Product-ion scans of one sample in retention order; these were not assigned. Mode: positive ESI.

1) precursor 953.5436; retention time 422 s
mz | rel_int
----- | -----
163.111 | 999
731.412 | 568
619.293 | 514
675.358 | 507
564.225 | 456
563.229 | 428
149.062 | 332
676.349 | 326
107.047 | 316
164.113 | 284
537.400 | 236
620.310 | 230
201.088 | 201
531.474 | 172

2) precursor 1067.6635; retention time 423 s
mz | rel_int
----- | -----
553.255 | 999
554.257 | 340
555.261 | 140
538.394 | 45
537.394 | 41
553.360 | 36
556.271 | 34

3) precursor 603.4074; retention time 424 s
mz | rel_int
----- | -----
603.411 | 999
537.379 | 994
538.386 | 365
213.103 | 349
558.279 | 301
495.310 | 290
287.167 | 274
430.237 | 269
601.338 | 247
130.949 | 236
216.985 | 236
218.983 | 236
537.072 | 231
201.120 | 220

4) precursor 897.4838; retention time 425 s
mz | rel_int
----- | -----
619.299 | 999
163.113 | 856
415.175 | 759
107.050 | 721
677.361 | 654
219.170 | 616
563.226 | 593
163.144 | 518
152.803 | 466
675.355 | 466
676.326 | 458
537.396 | 451
219.222 | 436
205.121 | 390

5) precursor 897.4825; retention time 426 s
mz | rel_int
----- | -----
619.294 | 999
163.111 | 875
563.213 | 779
537.391 | 751
675.400 | 655
415.173 | 448
538.400 | 420
383.329 | 413
676.348 | 407
675.336 | 400
163.060 | 358
164.116 | 358
148.077 | 338
132.989 | 331

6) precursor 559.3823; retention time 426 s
mz | rel_int
----- | -----
559.379 | 999
275.044 | 166
240.068 | 148
135.118 | 142
336.964 | 139
557.583 | 136
513.367 | 133
127.000 | 130
196.110 | 121
374.380 | 118
294.168 | 112
365.959 | 109
121.099 | 106
452.265 | 106

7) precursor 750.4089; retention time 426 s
mz | rel_int
----- | -----
711.377 | 999
709.376 | 938
710.391 | 517
693.350 | 384
712.384 | 289
537.382 | 266
708.744 | 235
694.338 | 232
539.404 | 201
717.962 | 190
246.054 | 179
163.933 | 175
230.996 | 175
387.232 | 175

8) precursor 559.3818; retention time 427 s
mz | rel_int
----- | -----
559.378 | 999
477.788 | 288
492.412 | 282
557.301 | 282
387.306 | 241
505.327 | 235
556.516 | 217
296.233 | 212
218.115 | 206
357.073 | 200
301.059 | 194
335.173 | 194
475.763 | 188
317.297 | 170

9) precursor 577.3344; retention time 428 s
mz | rel_int
----- | -----
240.955 | 999
410.151 | 708
409.133 | 608
242.969 | 524
322.054 | 433
242.940 | 391
432.043 | 383
170.935 | 375
367.323 | 366
517.235 | 366
516.425 | 350
220.935 | 341
574.359 | 341
325.263 | 333

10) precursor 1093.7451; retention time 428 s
mz | rel_int
----- | -----
577.331 | 999
579.333 | 361
578.333 | 330
580.333 | 235
242.957 | 198
240.960 | 188
143.013 | 171
410.145 | 166
409.143 | 160
411.141 | 155
241.958 | 146
504.428 | 75
581.334 | 74
276.753 | 71

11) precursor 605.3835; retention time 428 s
mz | rel_int
----- | -----
537.388 | 999
538.382 | 801
335.148 | 336
537.949 | 297
603.404 | 277
185.095 | 242
361.102 | 237
565.185 | 232
597.042 | 213
289.147 | 208
209.032 | 203
571.354 | 203
603.195 | 203
171.125 | 198

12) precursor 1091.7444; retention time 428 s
mz | rel_int
----- | -----
577.334 | 999
578.335 | 446
579.329 | 323
409.146 | 257
411.141 | 257
411.146 | 254
240.963 | 247
242.959 | 182
580.343 | 104
581.327 | 90
580.208 | 88
412.152 | 84
242.983 | 83
339.879 | 83

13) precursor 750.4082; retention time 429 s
mz | rel_int
----- | -----
709.390 | 999
710.378 | 710
711.371 | 586
712.384 | 329
537.395 | 324
693.341 | 320
534.391 | 222
694.360 | 209
151.152 | 200
704.829 | 200
317.042 | 195
365.274 | 186
701.193 | 182
641.942 | 178

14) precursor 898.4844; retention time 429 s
mz | rel_int
----- | -----
563.216 | 999
163.114 | 819
383.255 | 556
107.047 | 477
619.281 | 477
711.288 | 365
367.144 | 337
564.222 | 331
158.989 | 298
138.873 | 275
309.125 | 270
99.084 | 264
149.060 | 264
219.179 | 264

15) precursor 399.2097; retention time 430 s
mz | rel_int
----- | -----
380.292 | 999
157.141 | 910
202.124 | 910
397.364 | 865
194.103 | 843
137.083 | 799
156.148 | 799
211.115 | 799
351.171 | 777
216.995 | 755
314.182 | 710
369.230 | 688
224.136 | 621
243.068 | 621

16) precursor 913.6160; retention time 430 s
mz | rel_int
----- | -----
399.209 | 999
400.214 | 219
401.208 | 149
537.393 | 94
402.210 | 41
403.212 | 31

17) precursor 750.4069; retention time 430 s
mz | rel_int
----- | -----
709.379 | 999
711.375 | 625
710.382 | 537
712.393 | 474
693.353 | 429
695.338 | 285
369.207 | 196
653.330 | 185
405.299 | 178
685.972 | 174
220.108 | 166
441.306 | 163
521.200 | 163
694.348 | 163

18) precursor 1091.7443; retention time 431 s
mz | rel_int
----- | -----
577.332 | 999
579.333 | 645
578.343 | 452
409.145 | 412
580.333 | 315
240.959 | 194
411.143 | 164
242.953 | 100
531.419 | 91
62.082 | 90
57.900 | 85
581.325 | 85
382.134 | 84
161.021 | 81

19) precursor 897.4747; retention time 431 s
mz | rel_int
----- | -----
563.230 | 999
107.050 | 609
163.110 | 609
619.297 | 317
205.119 | 288
415.176 | 277
537.383 | 273
564.222 | 248
521.814 | 219
675.355 | 211
204.863 | 208
564.288 | 208
286.032 | 204
538.407 | 200

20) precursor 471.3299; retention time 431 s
mz | rel_int
----- | -----
471.326 | 999
429.198 | 125
154.012 | 122
133.097 | 119
258.144 | 117
412.430 | 117
386.156 | 114
206.184 | 106
201.168 | 103
332.105 | 103
469.373 | 101
121.010 | 98
291.121 | 98
381.115 | 98

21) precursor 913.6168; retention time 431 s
mz | rel_int
----- | -----
399.211 | 999
401.209 | 244
400.216 | 179
367.114 | 134
537.394 | 117
910.625 | 113
414.170 | 104
539.382 | 102
243.088 | 96
466.222 | 96
303.097 | 88
883.285 | 88
228.095 | 83
609.189 | 83

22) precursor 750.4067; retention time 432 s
mz | rel_int
----- | -----
709.380 | 999
711.370 | 440
710.386 | 278
712.373 | 274
693.352 | 226
713.374 | 131
240.152 | 119
695.370 | 119
333.074 | 117
233.143 | 112
233.167 | 112
273.222 | 112
418.129 | 112
329.170 | 109

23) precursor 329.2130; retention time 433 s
mz | rel_int
----- | -----
162.934 | 999
116.934 | 620
247.029 | 485
231.001 | 473
146.934 | 402
164.927 | 390
134.938 | 378
206.974 | 355
121.102 | 319
198.125 | 319
153.018 | 313
241.164 | 313
255.010 | 307
154.904 | 301

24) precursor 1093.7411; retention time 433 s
mz | rel_int
----- | -----
577.332 | 999
579.331 | 851
409.145 | 559
578.333 | 509
240.958 | 455
580.338 | 342
242.956 | 281
411.151 | 160
410.154 | 123
537.400 | 118
540.695 | 88
581.327 | 87
477.763 | 84
299.335 | 83

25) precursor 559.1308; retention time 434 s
mz | rel_int
----- | -----
559.126 | 999
209.041 | 565
300.048 | 475
526.370 | 450
274.118 | 434
149.062 | 426
285.017 | 385
295.159 | 385
227.046 | 377
282.050 | 377
281.044 | 369
281.215 | 369
411.299 | 369
461.472 | 369

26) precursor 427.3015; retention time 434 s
mz | rel_int
----- | -----
427.299 | 999
301.153 | 412
257.163 | 359
200.102 | 351
200.147 | 351
367.068 | 351
125.021 | 336
183.115 | 336
224.989 | 305
368.253 | 305
183.978 | 282
232.991 | 252
424.207 | 252
386.653 | 244

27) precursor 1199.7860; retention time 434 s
mz | rel_int
----- | -----
537.391 | 999
1199.771 | 853
538.398 | 457
685.435 | 308
686.423 | 266
540.403 | 162
539.398 | 156
188.099 | 143
336.885 | 138
564.227 | 138
162.050 | 136
346.924 | 136
168.896 | 133
369.000 | 128

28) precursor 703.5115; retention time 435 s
mz | rel_int
----- | -----
703.511 | 999
591.371 | 557
591.406 | 455
657.043 | 374
613.421 | 320
461.229 | 299
688.978 | 299
349.126 | 292
657.896 | 292
395.014 | 285
226.952 | 272
662.498 | 265
320.079 | 251
659.479 | 251

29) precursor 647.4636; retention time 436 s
mz | rel_int
----- | -----
647.470 | 999
441.294 | 180
235.052 | 157
291.099 | 152
291.126 | 152
423.232 | 152
609.292 | 146
147.114 | 140
479.283 | 140
312.072 | 138
134.107 | 129
375.086 | 129
109.099 | 123
202.999 | 123

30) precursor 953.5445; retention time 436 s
mz | rel_int
----- | -----
163.113 | 999
675.342 | 864
676.362 | 825
563.226 | 729
107.049 | 714
619.291 | 676
675.355 | 613
159.073 | 560
732.417 | 502
731.408 | 497
564.233 | 492
149.059 | 381
565.229 | 343
267.121 | 333

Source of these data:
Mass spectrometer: maXis
Run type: standard
Dose: 10 µM
Extract: methanol
Data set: NIH Pharmacologically Active Library
